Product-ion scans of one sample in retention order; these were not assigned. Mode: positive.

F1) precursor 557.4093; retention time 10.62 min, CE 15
```
(191.0065, 100)
(216.8342, 78)
(252.9665, 56)
(535.6884, 56)
(245.2264, 51)
(119.0875, 50)
(272.1900, 43)
(369.3421, 29)
(353.1119, 28)
(557.4169, 25)
(493.5193, 22)
```

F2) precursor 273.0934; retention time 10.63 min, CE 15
```
(147.0670, 100)
(136.0878, 71)
(214.1126, 71)
(97.0317, 58)
(156.0165, 56)
(235.1280, 56)
(175.1325, 55)
(186.1257, 54)
(158.0960, 53)
(165.0717, 49)
(230.0968, 49)
(233.0736, 49)
(195.0711, 42)
(196.1136, 42)
(233.1377, 42)
(178.0630, 40)
(115.0563, 38)
(175.0589, 38)
(213.0614, 38)
(216.0255, 38)
(145.0740, 36)
(179.0600, 36)
(180.0813, 35)
(160.0877, 33)
(214.0954, 33)
(258.1736, 33)
(214.1371, 31)
(233.0982, 31)
(156.0471, 29)
(201.0986, 29)
(230.1143, 29)
(259.1161, 29)
(218.0921, 27)
(218.1091, 27)
(215.1236, 25)
```

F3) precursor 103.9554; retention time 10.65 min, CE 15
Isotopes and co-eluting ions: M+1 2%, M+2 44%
```
(97.9895, 100)
(81.0242, 35)
(73.0247, 32)
(51.0398, 32)
(68.9533, 30)
(64.0349, 27)
(68.0330, 27)
(81.0833, 27)
(71.8882, 26)
(87.0501, 24)
(66.0799, 23)
(66.9861, 21)
```

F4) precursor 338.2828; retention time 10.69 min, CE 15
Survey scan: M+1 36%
```
(338.2874, 100)
(191.1113, 99)
(252.1732, 67)
(79.0538, 65)
(319.0648, 53)
(338.2802, 49)
(195.0932, 48)
(254.1393, 45)
(314.6609, 44)
(215.0227, 38)
(133.1029, 38)
(200.0570, 34)
(269.1553, 34)
(236.1399, 31)
(91.0536, 30)
(335.0993, 27)
(131.0608, 27)
(127.0241, 26)
(134.0984, 26)
(267.0953, 26)
```

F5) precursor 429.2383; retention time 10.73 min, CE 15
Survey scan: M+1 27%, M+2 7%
```
(309.2761, 100)
(107.0825, 91)
(158.9656, 70)
(91.0551, 67)
(95.0853, 65)
(266.1875, 65)
(186.0394, 63)
(339.9975, 63)
(311.2859, 59)
(90.9772, 57)
(381.0128, 57)
(79.8836, 45)
(371.2137, 44)
(281.1104, 40)
(288.0155, 40)
(262.9491, 38)
(311.2971, 38)
(315.1543, 38)
(413.8096, 38)
(135.9165, 38)
(86.0594, 36)
(312.2934, 36)
(384.7547, 36)
(384.1693, 32)
(312.9499, 30)
(159.1024, 29)
(200.2331, 29)
(309.8888, 29)
```

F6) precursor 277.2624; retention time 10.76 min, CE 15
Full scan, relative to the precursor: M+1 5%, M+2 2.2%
```
(201.0469, 100)
(277.2588, 13)
(202.0497, 13)
(173.0512, 11)
(154.0796, 7)
(108.0114, 6)
(183.0329, 6)
(222.1883, 6)
(165.0681, 6)
(217.0175, 6)
(263.1110, 5)
(155.8643, 5)
(217.1421, 5)
(133.0450, 5)
(169.0326, 5)
(201.1874, 5)
(145.0185, 5)
(171.0349, 4)
(186.0233, 4)
(237.0173, 4)
(129.0693, 4)
(77.0379, 4)
(95.0290, 4)
(160.0792, 4)
(243.0812, 4)
(147.0339, 4)
(175.1268, 4)
(205.8035, 4)
(70.9401, 4)
(219.1994, 3)
(122.0856, 3)
(208.0580, 3)
(83.0615, 3)
(171.0300, 3)
(124.0015, 3)
(118.0646, 3)
```

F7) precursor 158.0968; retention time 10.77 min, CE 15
```
(158.0961, 100)
(134.0742, 64)
(145.0704, 48)
(118.0608, 44)
(142.0639, 39)
(141.0722, 35)
(131.0633, 33)
(143.0732, 30)
(115.0520, 26)
(109.0770, 23)
(143.0667, 21)
```

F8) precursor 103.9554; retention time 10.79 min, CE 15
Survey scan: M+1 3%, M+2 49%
```
(94.1218, 100)
(74.9423, 91)
(71.8845, 82)
(91.9877, 80)
(81.0252, 62)
(88.0963, 53)
(68.9703, 53)
(59.9412, 49)
(50.0130, 44)
(87.9352, 42)
(83.0608, 38)
(70.9840, 36)
(98.1323, 33)
(79.0051, 31)
(84.0664, 31)
```

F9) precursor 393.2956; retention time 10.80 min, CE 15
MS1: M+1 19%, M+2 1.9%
```
(393.2968, 100)
(280.1255, 43)
(180.7975, 26)
(304.7315, 26)
(274.0309, 23)
(299.9821, 23)
(226.1086, 21)
(281.2936, 20)
(114.1014, 20)
(91.0197, 19)
(119.9527, 19)
(334.2302, 19)
(258.1010, 18)
(309.7144, 18)
(279.9827, 18)
(145.0070, 16)
(176.0712, 16)
(223.0375, 15)
(135.0974, 14)
(151.0286, 14)
(151.1293, 14)
(215.1412, 14)
(258.1828, 14)
(219.0431, 14)
(156.0747, 13)
(281.1688, 13)
(352.2095, 13)
(254.0029, 12)
(312.3267, 12)
(350.2471, 12)
(352.0351, 12)
(353.2213, 12)
(110.9806, 12)
(134.0615, 12)
(310.2434, 12)
(376.0861, 12)
```

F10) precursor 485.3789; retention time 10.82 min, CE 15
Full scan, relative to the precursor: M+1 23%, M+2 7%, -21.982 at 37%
```
(485.3807, 100)
(485.3721, 32)
(265.0159, 13)
(161.0945, 10)
(314.8510, 10)
(73.0286, 8)
(460.1695, 7)
(445.8064, 7)
(300.7821, 6)
(193.9286, 6)
(286.2600, 6)
(446.0132, 6)
(356.2267, 5)
(97.9915, 4)
(319.1976, 4)
(471.1339, 4)
(460.2196, 4)
(470.3750, 3)
(364.2606, 3)
(410.7028, 3)
(216.8342, 3)
(141.1511, 3)
(235.8096, 3)
(369.1357, 3)
(284.8088, 3)
(478.8047, 3)
```

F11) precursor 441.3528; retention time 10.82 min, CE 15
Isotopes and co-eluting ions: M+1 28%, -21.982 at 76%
```
(441.3492, 100)
(441.3577, 58)
(325.9880, 10)
(427.7328, 10)
(311.2935, 9)
(177.1165, 9)
(377.2416, 8)
(305.8336, 7)
(298.2194, 6)
(79.0529, 6)
(385.9479, 5)
(117.0523, 5)
(195.1221, 5)
(220.0732, 5)
(230.8177, 5)
(351.2647, 5)
(382.2754, 5)
(423.0808, 5)
(114.8918, 4)
(233.9675, 4)
(345.3389, 4)
```

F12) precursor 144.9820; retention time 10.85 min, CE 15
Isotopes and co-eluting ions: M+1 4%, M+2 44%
```
(103.9550, 100)
(105.9537, 63)
(126.8924, 30)
(118.9278, 23)
(90.0612, 22)
(109.9240, 17)
(105.9718, 15)
(84.9646, 11)
(96.9775, 10)
(104.9598, 10)
(50.9010, 10)
(98.8960, 9)
(127.0853, 9)
(103.0129, 9)
(129.8926, 9)
(132.0836, 9)
(101.9819, 9)
(137.8727, 8)
(96.9599, 8)
(52.0786, 8)
(128.1598, 8)
(68.0829, 7)
(91.9881, 7)
(139.1640, 7)
(88.9906, 7)
(109.0777, 7)
(121.9664, 7)
(124.0650, 7)
(112.0315, 6)
(128.8351, 6)
(71.0200, 6)
(62.9298, 6)
(131.0690, 6)
(64.9257, 5)
(59.0232, 5)
(59.9808, 5)
```

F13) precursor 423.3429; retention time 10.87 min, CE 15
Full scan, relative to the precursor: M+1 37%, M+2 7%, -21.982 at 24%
```
(423.3413, 100)
(130.0071, 73)
(172.9860, 73)
(306.9743, 59)
(378.2641, 51)
(269.1152, 49)
(341.2000, 49)
(365.1916, 49)
(377.3488, 49)
(180.0530, 41)
(139.0737, 40)
(264.7454, 40)
(371.2275, 40)
(339.3064, 38)
(175.1468, 36)
(325.1032, 33)
(381.0926, 33)
(146.9816, 32)
(243.0977, 32)
(364.3810, 32)
(382.1145, 29)
(100.9687, 27)
(391.2803, 27)
(367.3395, 25)
(408.2813, 25)
(85.1000, 24)
(128.9834, 24)
(178.9789, 24)
(262.2040, 24)
(341.1859, 22)
```

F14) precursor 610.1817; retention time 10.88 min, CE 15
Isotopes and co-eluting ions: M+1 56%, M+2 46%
```
(355.0686, 100)
(266.9996, 68)
(281.0506, 50)
(221.0833, 47)
(356.0682, 44)
(357.0654, 36)
(400.9792, 27)
(282.0518, 16)
(610.1809, 16)
(267.9987, 15)
(268.9961, 15)
(147.0659, 13)
(222.0843, 10)
(401.9820, 8)
(283.0474, 7)
(148.0662, 7)
(312.2986, 7)
(149.0441, 7)
(265.0203, 7)
(415.0317, 6)
(311.2911, 6)
(222.0802, 6)
(418.9913, 5)
(223.0820, 5)
(268.9913, 5)
(73.0462, 5)
(248.9887, 5)
(327.9648, 5)
(251.9664, 4)
(384.9568, 4)
(399.0014, 4)
(326.9662, 4)
(149.0609, 3)
(341.0182, 3)
(402.9821, 3)
(192.0822, 3)
```

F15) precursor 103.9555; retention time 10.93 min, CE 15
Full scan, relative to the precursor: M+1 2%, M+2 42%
```
(98.8911, 100)
(66.9256, 89)
(55.9180, 86)
(90.8633, 84)
(74.8988, 83)
(70.9201, 62)
(55.0682, 61)
(57.0382, 54)
(77.0207, 53)
(88.0994, 48)
(82.9122, 47)
(54.0323, 43)
(91.0095, 41)
(68.9160, 39)
```

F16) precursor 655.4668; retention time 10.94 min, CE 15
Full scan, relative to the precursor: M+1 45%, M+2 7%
```
(655.4675, 100)
(639.4971, 74)
(601.6094, 62)
(613.5011, 49)
(337.3894, 47)
(439.7869, 45)
(406.6864, 43)
(467.6917, 42)
(249.1127, 39)
(568.8876, 39)
(283.0803, 31)
(317.2759, 31)
(536.4831, 31)
(542.7509, 31)
(532.3511, 30)
(433.3528, 29)
(527.7836, 27)
(311.2888, 26)
(427.1040, 26)
(440.0021, 26)
(285.1524, 25)
(413.7560, 25)
(462.3810, 25)
(624.5004, 25)
(386.9683, 23)
(428.1458, 23)
(311.7139, 22)
(637.3118, 22)
(637.5593, 21)
(212.1716, 19)
(232.8098, 19)
(258.1116, 19)
(337.1864, 19)
(398.2772, 19)
(322.1585, 18)
```

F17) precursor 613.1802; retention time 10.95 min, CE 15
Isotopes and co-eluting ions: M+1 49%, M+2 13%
```
(357.0670, 100)
(356.0699, 76)
(355.0686, 71)
(358.0671, 62)
(283.0501, 62)
(221.0835, 61)
(268.9945, 47)
(73.0465, 34)
(402.9772, 28)
(282.0494, 27)
(267.9980, 25)
(269.0040, 23)
(281.0511, 23)
(267.0008, 20)
(222.0869, 20)
(284.0448, 19)
(403.9774, 18)
(147.0650, 16)
(401.9851, 15)
(328.9635, 14)
(386.9518, 14)
(359.0672, 12)
(416.0446, 12)
(281.0454, 12)
(400.9843, 11)
(223.0811, 10)
(402.9894, 10)
(236.9701, 10)
(359.0576, 9)
(224.0866, 9)
(225.0862, 8)
(239.0989, 8)
(252.9670, 8)
(249.9819, 8)
(75.0427, 8)
(269.9986, 7)
```

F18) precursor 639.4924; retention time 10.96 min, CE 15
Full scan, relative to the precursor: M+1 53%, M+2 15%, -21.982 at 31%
```
(639.4934, 100)
(604.7684, 2)
(346.2831, 1)
(616.2375, 1)
(586.1198, 1)
(474.3938, 1)
(588.0428, 1)
(171.1354, 1)
(551.0796, 1)
(604.5373, 1)
(283.2671, 1)
(483.0452, 1)
(255.2312, 1)
(620.7137, 1)
(200.8678, 1)
(559.7346, 1)
(125.0541, 1)
(307.1195, 1)
(494.2517, 1)
```

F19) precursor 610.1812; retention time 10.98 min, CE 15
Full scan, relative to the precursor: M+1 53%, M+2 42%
```
(355.0681, 100)
(266.9981, 81)
(221.0841, 61)
(356.0692, 55)
(281.0497, 52)
(147.0656, 24)
(357.0664, 24)
(610.1786, 23)
(400.9832, 22)
(267.9983, 20)
(282.0503, 17)
(73.0470, 16)
(401.9837, 14)
(415.0334, 14)
(326.9641, 11)
(268.9932, 10)
(222.0840, 10)
(283.0488, 9)
(402.9809, 8)
(149.0461, 7)
(223.0797, 5)
(285.0077, 5)
(207.0341, 5)
(268.9759, 4)
(327.9647, 4)
(250.9660, 4)
(239.0959, 4)
(269.0011, 4)
(265.0217, 3)
(358.0644, 3)
(286.0128, 3)
(551.5947, 3)
(489.0530, 2)
(269.9931, 2)
(248.9886, 2)
(285.0013, 2)
```

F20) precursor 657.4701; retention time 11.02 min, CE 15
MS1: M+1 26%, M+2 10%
```
(657.4758, 100)
(467.9222, 91)
(114.8906, 86)
(495.4263, 63)
(657.4621, 60)
(86.0377, 58)
(246.7672, 56)
(641.9170, 55)
(591.4967, 53)
(318.2377, 47)
(466.9449, 46)
(236.8972, 44)
(579.4922, 44)
(402.9642, 40)
(193.1221, 39)
(465.7815, 39)
(283.2546, 37)
(368.7730, 37)
(538.8217, 37)
(593.5289, 37)
(429.2798, 33)
(532.5295, 33)
(641.5189, 33)
(270.7607, 30)
(454.3624, 28)
(641.5013, 28)
(106.0313, 26)
(189.8374, 26)
(202.8583, 26)
(235.1665, 26)
(341.2107, 26)
(555.5846, 26)
(211.2055, 25)
(529.4271, 25)
(639.5087, 25)
```

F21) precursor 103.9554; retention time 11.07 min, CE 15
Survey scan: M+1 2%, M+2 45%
```
(69.0328, 100)
(90.3142, 71)
```

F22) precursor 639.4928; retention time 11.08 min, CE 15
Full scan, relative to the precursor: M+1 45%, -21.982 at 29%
```
(639.4884, 100)
(255.2289, 12)
(104.0694, 10)
(285.8234, 7)
(603.3801, 6)
(280.0607, 6)
(439.3424, 6)
(283.2561, 5)
(400.2160, 5)
(555.4921, 5)
(570.7603, 5)
(555.3885, 5)
(595.3982, 5)
(623.3066, 5)
(473.1523, 5)
(533.5909, 5)
(284.2634, 5)
(457.3324, 5)
(240.1941, 5)
(594.6850, 5)
(256.2063, 4)
(397.3005, 4)
(589.8395, 4)
(172.0432, 4)
(571.0269, 4)
(238.8414, 3)
(369.2607, 3)
(626.8876, 3)
(370.1258, 3)
(56.0358, 3)
(475.3629, 3)
```

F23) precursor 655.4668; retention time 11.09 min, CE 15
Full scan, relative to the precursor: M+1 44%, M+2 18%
```
(278.2733, 100)
(655.4658, 90)
(356.7258, 81)
(311.3013, 76)
(290.3535, 61)
(453.9689, 48)
(365.2003, 47)
(475.2555, 47)
(577.2008, 47)
(582.2512, 40)
(382.7431, 35)
(444.1734, 34)
(521.1498, 32)
(575.4923, 32)
(398.3026, 31)
(552.2014, 31)
(592.3887, 31)
(232.8091, 29)
(368.7716, 29)
(119.0843, 24)
(316.7673, 24)
(359.2701, 24)
(494.8694, 24)
(118.9850, 24)
(235.8263, 23)
(404.1716, 23)
```

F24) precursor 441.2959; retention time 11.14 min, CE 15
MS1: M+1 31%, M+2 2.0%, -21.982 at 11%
```
(441.2940, 100)
(339.3041, 26)
(193.0755, 23)
(339.3299, 17)
(348.6558, 12)
(343.0458, 11)
(316.1580, 9)
(342.6992, 9)
(168.0141, 8)
(232.1106, 8)
(359.7164, 8)
(202.1184, 6)
(333.9084, 6)
(384.0725, 5)
(429.0841, 5)
(311.0767, 5)
(81.0693, 5)
(315.1560, 5)
(383.3504, 4)
(123.1162, 4)
(147.0658, 4)
(266.1021, 4)
(125.0950, 4)
(401.1067, 4)
(401.2939, 4)
```

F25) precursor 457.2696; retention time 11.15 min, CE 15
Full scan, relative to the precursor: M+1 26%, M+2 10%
```
(273.1429, 100)
(168.8956, 88)
(307.1913, 76)
(447.9680, 67)
(351.3571, 61)
(216.1532, 58)
(254.8857, 58)
(303.7086, 58)
(159.0897, 55)
(186.1169, 55)
(351.1297, 51)
(330.0721, 45)
(415.2211, 45)
```

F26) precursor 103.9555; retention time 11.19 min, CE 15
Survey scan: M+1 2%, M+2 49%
```
(53.5399, 100)
(57.5940, 93)
(90.9466, 77)
(94.3994, 77)
(57.2042, 47)
(96.4165, 47)
```

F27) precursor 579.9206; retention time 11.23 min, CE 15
```
(207.1079, 100)
(239.8861, 64)
(405.7659, 56)
(259.1625, 55)
(315.6991, 53)
(303.1755, 49)
(192.9709, 47)
(477.5097, 47)
(123.0804, 44)
(170.9638, 44)
(283.2637, 42)
(283.2880, 42)
(291.8560, 40)
(556.4057, 40)
(301.8900, 38)
(447.1348, 38)
(550.3542, 38)
(158.9630, 36)
(569.3109, 36)
(441.2589, 35)
(540.8580, 35)
(105.0897, 33)
(551.2609, 29)
(563.4092, 29)
(284.8501, 27)
(533.2274, 27)
```

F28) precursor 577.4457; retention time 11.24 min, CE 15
```
(173.1562, 100)
(183.0644, 100)
(393.1541, 78)
(307.1562, 76)
(217.0820, 67)
(448.3138, 63)
(164.9339, 61)
(190.9119, 61)
(251.1866, 57)
(570.4108, 57)
(58.9317, 54)
(124.9262, 54)
(446.0872, 54)
(333.1501, 50)
(73.0306, 46)
(290.7650, 43)
(90.9760, 43)
(315.2624, 39)
(453.3495, 39)
(559.0801, 37)
(367.4486, 30)
```

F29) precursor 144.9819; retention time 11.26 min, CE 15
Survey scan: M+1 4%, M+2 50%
```
(105.9541, 100)
(103.9550, 36)
(93.0602, 32)
(115.9037, 32)
(87.0298, 26)
(73.8886, 24)
(86.8770, 24)
(115.8755, 20)
(108.0645, 19)
(54.9029, 19)
(73.0268, 19)
(104.9498, 18)
(121.0796, 18)
(52.9542, 16)
(73.9072, 16)
(50.9462, 15)
(54.9141, 15)
(134.1449, 15)
(64.9259, 15)
(82.1082, 15)
(63.9800, 14)
(114.8520, 14)
(84.9767, 13)
(73.9946, 13)
(112.8919, 13)
(141.8362, 13)
(109.9776, 12)
(124.9338, 12)
(128.0519, 12)
(140.0032, 12)
(55.0811, 12)
(77.0956, 11)
(103.9791, 11)
```

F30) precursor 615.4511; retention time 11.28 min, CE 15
```
(369.2023, 100)
(133.0871, 95)
(538.9401, 84)
(601.1782, 82)
(333.1895, 73)
(550.2150, 67)
(121.0995, 66)
(524.3183, 66)
(301.1917, 64)
(177.1140, 60)
(173.1543, 58)
(310.3123, 56)
(418.3769, 52)
(450.2959, 52)
(518.6855, 51)
(608.4534, 51)
(495.6064, 49)
(267.0212, 48)
(399.2724, 48)
(285.2392, 45)
(232.1287, 44)
(348.0038, 42)
(407.0526, 42)
(457.3370, 42)
(463.2498, 42)
(210.1176, 40)
(294.1059, 38)
(338.3805, 38)
(435.2122, 38)
(68.0117, 38)
(90.9743, 37)
(611.0948, 37)
(89.0600, 36)
(612.0027, 36)
(357.0392, 31)
(201.8603, 30)
```

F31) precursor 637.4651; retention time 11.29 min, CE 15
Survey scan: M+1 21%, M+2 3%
```
(629.9426, 100)
(553.9276, 86)
(339.2916, 76)
(337.2674, 71)
(87.9559, 65)
(459.2274, 57)
(441.6926, 55)
(131.0878, 53)
(432.8752, 52)
(283.2620, 48)
(431.9181, 48)
(595.7706, 47)
(106.9518, 45)
(147.1175, 45)
(89.0596, 43)
(134.1061, 41)
(494.2875, 41)
(533.1278, 40)
(327.2692, 34)
(164.9342, 34)
(133.0854, 34)
(118.0999, 34)
(307.1397, 33)
(224.1410, 31)
(415.1261, 31)
(462.3705, 31)
(338.2732, 29)
(340.2939, 29)
(180.9592, 28)
(315.2661, 28)
(625.8398, 28)
(179.1274, 26)
(337.2794, 26)
(415.2871, 26)
(572.7653, 26)
(587.0157, 26)
```

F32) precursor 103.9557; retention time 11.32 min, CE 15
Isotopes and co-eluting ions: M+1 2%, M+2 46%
```
(73.9975, 100)
(67.9198, 54)
(87.9065, 52)
(93.9875, 50)
(87.8821, 49)
(90.1114, 48)
(75.9426, 41)
(91.8804, 41)
(74.9733, 39)
(95.0019, 37)
(85.8795, 35)
(79.1121, 34)
(87.0770, 33)
(97.1114, 32)
```

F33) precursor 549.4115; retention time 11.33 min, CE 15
```
(526.8221, 100)
(188.1062, 65)
(177.1140, 63)
(89.0605, 62)
(254.3200, 59)
(298.3468, 59)
(258.8162, 58)
(337.8942, 58)
(408.0099, 58)
(417.7931, 54)
(544.3685, 53)
(111.0730, 51)
(85.0996, 46)
(399.6931, 46)
(489.3378, 45)
(419.9406, 42)
(423.8275, 42)
(71.0844, 41)
(357.0641, 41)
(415.2599, 41)
(421.2354, 41)
(479.1470, 39)
(405.8027, 38)
(314.2464, 36)
(352.8328, 36)
(400.2727, 36)
(493.9726, 35)
(533.9816, 35)
(516.3844, 34)
(272.2407, 32)
(208.9788, 31)
(221.1416, 31)
(268.2635, 31)
(383.1705, 31)
(428.3716, 31)
(522.3948, 31)
```

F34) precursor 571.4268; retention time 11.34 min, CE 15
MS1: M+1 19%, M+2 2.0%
```
(177.1112, 100)
(200.8616, 88)
(571.4244, 82)
(411.6954, 71)
(483.3565, 67)
(270.9727, 53)
(88.8812, 51)
(338.2836, 49)
(367.2914, 49)
(541.5950, 43)
(387.3391, 41)
(439.2038, 41)
(457.3148, 41)
(203.9448, 39)
(299.1477, 39)
(514.5478, 39)
(557.8845, 39)
(369.2828, 35)
(428.2421, 35)
(506.5379, 35)
(506.7076, 33)
(178.1109, 31)
(368.9688, 31)
(377.2061, 31)
(400.7653, 31)
(418.7659, 31)
(243.1245, 29)
(246.2441, 29)
(533.1069, 29)
(545.9860, 29)
```

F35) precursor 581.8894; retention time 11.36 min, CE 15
```
(526.4081, 100)
(322.8983, 82)
(231.9108, 61)
(443.2689, 52)
(510.3495, 47)
(517.3126, 45)
(242.8469, 42)
(375.1953, 39)
(160.8979, 37)
(382.2283, 37)
(307.1581, 35)
(119.9230, 34)
(248.9780, 29)
(344.0278, 29)
(311.8567, 29)
(157.1002, 29)
(378.7293, 24)
```

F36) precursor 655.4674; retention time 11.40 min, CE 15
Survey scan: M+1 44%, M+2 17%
```
(655.4694, 100)
(323.1599, 8)
(634.1262, 8)
(164.1016, 8)
(650.8588, 7)
(478.1160, 6)
(562.7949, 6)
(146.8316, 5)
(337.2444, 5)
(527.7797, 5)
(315.0049, 5)
(124.1035, 5)
(346.7391, 5)
(405.1949, 5)
(567.4241, 5)
(604.2594, 5)
(130.8952, 5)
(260.9225, 5)
(329.1642, 5)
(194.1873, 5)
(296.8207, 5)
(394.8736, 5)
(573.0397, 5)
(542.5724, 4)
(585.0228, 4)
(634.3075, 4)
(651.5188, 4)
(323.1549, 4)
(558.7827, 4)
(311.2923, 4)
(493.3163, 4)
(325.3850, 4)
(409.6716, 4)
(166.0391, 4)
(461.0053, 4)
(508.8204, 4)
```

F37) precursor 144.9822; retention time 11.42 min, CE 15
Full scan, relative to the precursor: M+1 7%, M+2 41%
```
(103.9546, 100)
(105.9541, 49)
(116.0473, 12)
(106.0522, 10)
(66.0487, 8)
(117.0714, 8)
(130.0708, 7)
(144.9834, 6)
```

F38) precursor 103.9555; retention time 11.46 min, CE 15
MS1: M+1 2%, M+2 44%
```
(56.0805, 100)
(88.0461, 92)
(75.0070, 71)
(55.9900, 46)
(69.9869, 45)
(56.9080, 40)
(65.0505, 40)
(55.0266, 38)
(89.0890, 38)
(56.0249, 31)
(62.9127, 31)
(85.0445, 31)
```

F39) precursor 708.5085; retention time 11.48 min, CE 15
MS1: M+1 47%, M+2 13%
```
(495.2637, 100)
(663.4497, 97)
(551.3251, 71)
(439.2002, 57)
(664.4567, 45)
(607.3883, 41)
(496.2667, 40)
(383.1376, 28)
(552.3304, 22)
(440.2046, 19)
(608.3961, 17)
(608.3843, 15)
(665.4608, 12)
(607.3992, 12)
(327.0779, 11)
(708.4999, 10)
(664.4406, 8)
(497.2637, 5)
(640.4915, 4)
(384.1461, 4)
(639.4822, 4)
(553.3339, 4)
(609.3912, 3)
(620.9115, 3)
(384.1369, 3)
(426.2810, 3)
(639.4965, 2)
(605.9916, 2)
(497.2888, 2)
(540.5754, 2)
(552.8113, 2)
(708.5179, 2)
```

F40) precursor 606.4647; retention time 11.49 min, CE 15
```
(495.2627, 100)
(327.0782, 49)
(551.3298, 45)
(439.2035, 32)
(552.3290, 19)
(383.1382, 15)
(440.1994, 12)
(496.2686, 11)
(384.1425, 10)
(193.0218, 8)
(256.1590, 8)
(551.4103, 8)
(230.7939, 7)
(483.1501, 6)
(597.4704, 6)
(59.0490, 6)
(219.2115, 6)
(505.8737, 5)
(327.2408, 5)
(440.2718, 5)
(313.2709, 5)
(497.2697, 5)
(535.7161, 5)
(398.0590, 5)
(398.8227, 4)
(524.0201, 4)
(281.1776, 4)
(496.2531, 4)
(441.2005, 4)
(552.3806, 4)
(594.6902, 4)
(488.7241, 4)
(334.7348, 4)
(470.3785, 4)
(137.1347, 4)
(189.1248, 4)
```

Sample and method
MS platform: Waters SYNAPT G2-S
